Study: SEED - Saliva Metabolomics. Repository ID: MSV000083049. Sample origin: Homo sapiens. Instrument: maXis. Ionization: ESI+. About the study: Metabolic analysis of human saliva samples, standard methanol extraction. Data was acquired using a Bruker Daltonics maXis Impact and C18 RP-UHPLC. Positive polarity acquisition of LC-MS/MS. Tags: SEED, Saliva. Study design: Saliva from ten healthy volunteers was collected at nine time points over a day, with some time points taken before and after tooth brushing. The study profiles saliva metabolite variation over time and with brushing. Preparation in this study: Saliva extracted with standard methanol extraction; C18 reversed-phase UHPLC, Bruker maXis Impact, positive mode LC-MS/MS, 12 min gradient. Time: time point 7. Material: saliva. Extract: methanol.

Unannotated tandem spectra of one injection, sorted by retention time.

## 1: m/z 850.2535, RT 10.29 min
* 73.0472 (0.04)
* 149.0453 (0.06)
* 167.0564 (0.05)
* 223.0652 (0.19)
* 224.0648 (0.03)
* 225.0463 (0.05)
* 239.0952 (0.03)
* 267.0000 (0.07)
* 281.0538 (0.13)
* 285.0117 (0.13)
* 286.0098 (0.04)
* 287.0089 (0.03)
* 297.0837 (0.08)
* 299.0634 (0.28)
* 300.0651 (0.07)
* 301.0629 (0.03)
* 341.0191 (0.12)
* 342.0204 (0.04)
* 343.0123 (0.03)
* 355.0717 (1.00)
* 356.0728 (0.29)
* 357.0692 (0.17)
* 358.0689 (0.04)
* 359.0304 (0.21)
* 360.0299 (0.10)
* 361.0292 (0.06)
* 371.1027 (0.33)
* 372.1019 (0.12)
* 373.0928 (0.07)
* 415.0384 (0.04)
* 429.0903 (0.24)
* 430.0910 (0.09)
* 431.0891 (0.04)
* 445.1207 (0.09)
* 446.1262 (0.05)
* 447.1153 (0.03)

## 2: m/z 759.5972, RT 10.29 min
* 184.0737 (0.07)
* 756.5309 (0.57)
* 757.0328 (0.50)
* 757.5338 (0.24)
* 758.0365 (0.09)
* 759.5986 (1.00)

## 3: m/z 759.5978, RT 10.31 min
* 184.0740 (0.05)
* 756.5313 (0.61)
* 757.0325 (0.53)
* 757.5337 (0.27)
* 758.0341 (0.10)
* 759.5984 (1.00)

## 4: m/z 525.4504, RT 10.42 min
* 238.2541 (0.04)
* 250.2544 (0.47)
* 251.2574 (0.10)
* 252.2689 (0.03)
* 264.2702 (0.14)
* 265.2759 (0.02)
* 268.2667 (0.10)
* 269.2681 (0.02)
* 278.2903 (0.01)
* 282.2800 (0.02)
* 506.4929 (0.02)
* 522.5969 (0.04)
* 523.4341 (0.02)
* 523.5986 (0.01)
* 525.4507 (1.00)

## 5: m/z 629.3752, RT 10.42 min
* 90.9776 (0.02)
* 123.0433 (0.04)
* 223.0659 (0.10)
* 225.0441 (0.03)
* 253.1408 (0.02)
* 267.0051 (0.03)
* 285.0055 (0.04)
* 286.0084 (0.03)
* 299.0604 (0.06)
* 319.2256 (0.05)
* 355.0706 (0.14)
* 357.0722 (0.03)
* 359.0256 (0.03)
* 371.1004 (0.04)
* 372.1074 (0.02)
* 375.2513 (0.05)
* 585.5374 (0.11)
* 586.5417 (0.04)
* 591.4962 (0.03)
* 626.2928 (0.02)
* 626.4989 (0.04)
* 627.4670 (0.13)
* 629.3751 (1.00)

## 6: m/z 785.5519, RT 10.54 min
* 115.1132 (0.01)
* 173.1555 (0.04)
* 184.0746 (0.06)
* 185.0780 (0.01)
* 215.1489 (0.01)
* 231.2018 (0.01)
* 233.1752 (0.01)
* 243.1701 (0.01)
* 255.1679 (0.01)
* 269.2603 (0.01)
* 337.2810 (0.01)
* 347.2809 (0.01)
* 429.2778 (0.01)
* 487.3280 (0.01)
* 490.9233 (0.01)
* 637.4833 (0.01)
* 717.5097 (0.01)
* 722.6100 (0.01)
* 755.5005 (0.01)
* 782.2043 (0.01)
* 782.5751 (0.01)
* 783.1901 (0.01)
* 783.2637 (0.01)
* 783.4110 (0.01)
* 783.5810 (0.01)
* 783.6506 (0.01)
* 785.5527 (1.00)

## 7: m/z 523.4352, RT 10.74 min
* 252.2699 (0.01)
* 253.2733 (0.01)
* 264.2700 (0.14)
* 265.2729 (0.03)
* 282.2815 (0.02)
* 393.3345 (0.02)
* 394.3373 (0.01)
* 523.4354 (1.00)

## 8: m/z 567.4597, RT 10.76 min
* 93.0723 (0.01)
* 95.0863 (0.01)
* 123.0442 (0.01)
* 252.2691 (0.03)
* 253.2740 (0.01)
* 262.2533 (0.04)
* 263.2567 (0.01)
* 264.2703 (0.20)
* 265.2738 (0.03)
* 267.2746 (0.01)
* 268.2712 (0.01)
* 280.2653 (0.01)
* 281.2955 (0.01)
* 282.2811 (0.06)
* 283.2804 (0.01)
* 290.2919 (0.01)
* 310.3119 (0.04)
* 327.3388 (0.01)
* 393.3375 (0.01)
* 451.3789 (0.07)
* 452.3798 (0.02)
* 546.5286 (0.01)
* 547.5339 (0.01)
* 564.4930 (0.02)
* 564.5479 (0.01)
* 564.6167 (0.02)
* 565.2596 (0.01)
* 565.3325 (0.01)
* 565.4023 (0.01)
* 565.4861 (0.01)
* 565.5690 (0.01)
* 565.6132 (0.02)
* 567.4624 (1.00)

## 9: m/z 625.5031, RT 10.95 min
* 197.0784 (0.03)
* 223.0605 (0.03)
* 283.2634 (0.02)
* 285.0069 (0.03)
* 290.9314 (0.02)
* 299.0632 (0.03)
* 323.1494 (0.03)
* 331.9534 (0.06)
* 351.9661 (0.04)
* 355.0704 (0.06)
* 393.9663 (0.04)
* 415.9739 (0.04)
* 455.9843 (0.03)
* 475.9948 (0.06)
* 477.9942 (0.07)
* 509.4263 (0.03)
* 540.0068 (0.16)
* 558.0145 (0.04)
* 622.0323 (1.00)
* 622.5219 (0.14)
* 623.0317 (0.32)
* 623.3208 (0.03)
* 623.4427 (0.03)
* 623.5264 (0.03)
* 625.5032 (0.71)

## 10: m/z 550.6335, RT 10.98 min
* 179.0696 (0.02)
* 298.3454 (0.02)
* 548.4051 (0.02)
* 550.6307 (1.00)

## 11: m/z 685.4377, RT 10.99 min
* 683.5211 (0.01)
* 685.4379 (1.00)

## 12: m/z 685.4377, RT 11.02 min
* 685.4377 (1.00)

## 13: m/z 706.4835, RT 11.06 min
* 149.0456 (0.03)
* 225.0435 (0.03)
* 355.0728 (0.05)
* 356.0746 (0.06)
* 357.0697 (0.02)
* 371.2472 (0.03)
* 389.2518 (0.04)
* 409.2666 (0.04)
* 438.2944 (0.04)
* 438.7946 (0.05)
* 467.3148 (0.06)
* 495.2701 (0.04)
* 496.8467 (0.03)
* 505.3506 (0.03)
* 554.3784 (0.03)
* 563.5031 (0.03)
* 588.5424 (0.04)
* 589.4882 (0.04)
* 607.3998 (0.04)
* 608.3920 (0.04)
* 702.5829 (0.15)
* 703.4761 (0.04)
* 703.5452 (0.07)
* 703.5848 (0.14)
* 703.9802 (0.05)
* 704.4419 (0.03)
* 704.4816 (0.04)
* 704.5624 (0.10)
* 706.4843 (1.00)

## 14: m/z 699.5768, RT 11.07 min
* 699.5769 (1.00)

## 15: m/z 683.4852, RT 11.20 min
* 264.2696 (0.09)
* 496.2696 (0.11)
* 615.4970 (1.00)
* 616.4958 (0.57)
* 617.5029 (0.09)
* 666.6317 (0.12)
* 680.4826 (0.11)
* 680.9843 (0.14)
* 681.4648 (0.14)

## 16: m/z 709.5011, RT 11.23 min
* 283.2686 (0.02)
* 641.5139 (1.00)
* 642.5184 (0.50)
* 643.5158 (0.09)
* 706.1392 (0.03)
* 706.4819 (0.05)
* 706.5824 (0.02)
* 706.8199 (0.04)
* 707.1750 (0.06)
* 707.4827 (0.03)

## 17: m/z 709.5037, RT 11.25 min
* 177.1112 (0.16)
* 283.2643 (0.44)
* 589.4926 (0.22)
* 641.5146 (1.00)
* 642.5156 (0.36)
* 643.5084 (0.16)
* 650.5795 (0.30)
* 706.4767 (0.27)
* 706.8126 (0.16)
* 707.1694 (0.59)
* 707.4749 (0.39)
* 707.5311 (0.24)
* 707.5767 (0.21)

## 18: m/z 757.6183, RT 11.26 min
* 589.4796 (0.01)
* 615.4988 (0.01)
* 757.6182 (1.00)

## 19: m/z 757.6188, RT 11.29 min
* 757.6182 (1.00)

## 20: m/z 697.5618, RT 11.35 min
* 567.4642 (0.01)
* 694.5734 (0.01)
* 697.5610 (1.00)

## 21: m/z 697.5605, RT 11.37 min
* 567.4621 (0.02)
* 568.4630 (0.01)
* 694.5721 (0.01)
* 697.5608 (1.00)

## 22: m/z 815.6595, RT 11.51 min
* 813.5625 (0.01)
* 815.6592 (1.00)

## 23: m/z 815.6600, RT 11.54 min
* 813.5613 (0.01)
* 814.0688 (0.01)
* 815.6598 (1.00)

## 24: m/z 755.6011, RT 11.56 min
* 85.1041 (0.01)
* 105.0680 (0.01)
* 184.0752 (0.01)
* 237.1084 (0.01)
* 361.2714 (0.01)
* 625.5020 (0.01)
* 751.6078 (0.01)
* 752.6033 (0.01)
* 753.5960 (0.01)
* 755.6030 (1.00)

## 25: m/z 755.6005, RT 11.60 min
* 625.5011 (0.01)
* 626.5088 (0.01)
* 752.6014 (0.01)
* 755.6017 (1.00)

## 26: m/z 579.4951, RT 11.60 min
* 181.0859 (0.02)
* 265.0978 (0.02)
* 268.2999 (0.22)
* 269.3041 (0.04)
* 282.2811 (0.02)
* 312.3277 (0.05)
* 351.1771 (0.02)
* 562.5938 (0.07)
* 576.3984 (0.02)
* 576.5908 (0.02)
* 577.3898 (0.02)
* 577.5461 (0.02)
* 579.4951 (1.00)

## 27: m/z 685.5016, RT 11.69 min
* 90.9765 (0.04)
* 123.0420 (0.03)
* 193.0866 (0.03)
* 297.2786 (0.03)
* 617.5139 (1.00)
* 618.5173 (0.37)
* 619.4819 (0.04)
* 619.5242 (0.09)
* 682.5674 (0.08)
* 683.4387 (0.05)
* 683.5859 (0.06)

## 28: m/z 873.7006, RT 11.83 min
* 173.1531 (0.01)
* 643.5215 (0.01)
* 873.7002 (1.00)

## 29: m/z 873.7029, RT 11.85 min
* 873.5406 (0.01)
* 873.7017 (1.00)
* 873.8239 (0.01)
* 873.9147 (0.01)

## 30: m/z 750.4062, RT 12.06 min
* 361.2739 (0.03)
* 709.3804 (1.00)
* 710.3827 (0.49)
* 711.3790 (0.54)
* 712.3818 (0.18)
* 713.3904 (0.03)

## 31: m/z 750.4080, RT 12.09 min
* 361.2737 (0.02)
* 709.3806 (1.00)
* 710.3840 (0.50)
* 711.3805 (0.52)
* 712.3832 (0.20)
* 713.3866 (0.03)
